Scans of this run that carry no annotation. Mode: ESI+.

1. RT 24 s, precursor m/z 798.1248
<moz>160.0754 161.0787 177.1023 622.0285 623.0302</moz>
<height>1000 116 158 179 34</height>

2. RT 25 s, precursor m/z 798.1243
<moz>160.0752 161.0777 177.1020 622.0289 623.0293</moz>
<height>1000 95 152 180 34</height>

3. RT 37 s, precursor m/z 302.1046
<moz>119.0495 121.0652 131.0478 136.0547 137.0590 138.0607 151.0752 163.0767 181.0869 215.0789 287.1019</moz>
<height>257 44 111 74 1000 96 511 39 371 93 48</height>

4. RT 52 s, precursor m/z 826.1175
<moz>188.0701 189.0748 205.0963 622.0286 623.0320 624.0342</moz>
<height>250 42 99 1000 173 23</height>

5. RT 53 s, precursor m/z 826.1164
<moz>188.0704 189.0735 205.0968 622.0289 623.0311 624.0344</moz>
<height>244 32 104 1000 159 21</height>

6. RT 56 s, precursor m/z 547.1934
<moz>144.0813 146.0606 159.0895 163.0371 188.0700 189.0742 205.0960 206.1003 365.0862 366.0913</moz>
<height>53 131 25 25 1000 144 278 57 107 26</height>

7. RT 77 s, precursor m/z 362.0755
<moz>117.0339 135.0436 144.0800 145.0286 163.0382 164.0418 307.0811 311.0470</moz>
<height>48 158 83 135 1000 82 48 45</height>

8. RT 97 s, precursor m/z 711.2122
<moz>365.0854 367.1002 368.1021 369.1053</moz>
<height>115 1000 184 22</height>

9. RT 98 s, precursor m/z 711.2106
<moz>365.0871 366.0891 367.0994 368.1047 369.1051 383.0663</moz>
<height>159 32 1000 171 36 36</height>

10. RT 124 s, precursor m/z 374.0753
<moz>117.0345 135.0426 145.0291 163.0380 164.0392 186.9909 215.0521 273.0312</moz>
<height>63 142 78 1000 139 53 67 77</height>

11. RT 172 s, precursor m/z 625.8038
<moz>289.9427 351.9574 393.9683 413.9810 415.9713 455.9884 475.9973 476.9956 477.9876 478.9940 498.3055 540.0079 541.0084 558.0126 559.0212 622.0281 623.0319 624.0337</moz>
<height>23 24 65 26 26 28 49 26 48 21 21 137 86 40 44 585 1000 151</height>

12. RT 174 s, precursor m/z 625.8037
<moz>331.9566 393.9721 413.9782 415.9688 455.9877 475.9924 477.9884 540.0060 541.0077 558.0183 559.0159 622.0284 623.0327 624.0331</moz>
<height>29 48 25 25 28 40 53 104 94 32 27 550 1000 168</height>

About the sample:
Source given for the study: food metagenome
Instrument: maXis
Preparation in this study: Ethanol extraction of food and beverage samples; C18 reversed-phase UHPLC; Bruker maXis Impact Q-TOF; positive polarity LC-MS/MS with ramped collision energies.
Extract: ethanol
Method: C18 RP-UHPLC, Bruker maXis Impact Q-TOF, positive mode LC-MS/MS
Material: food and beverage
Title: Global Foodomics dataset 3500
MassIVE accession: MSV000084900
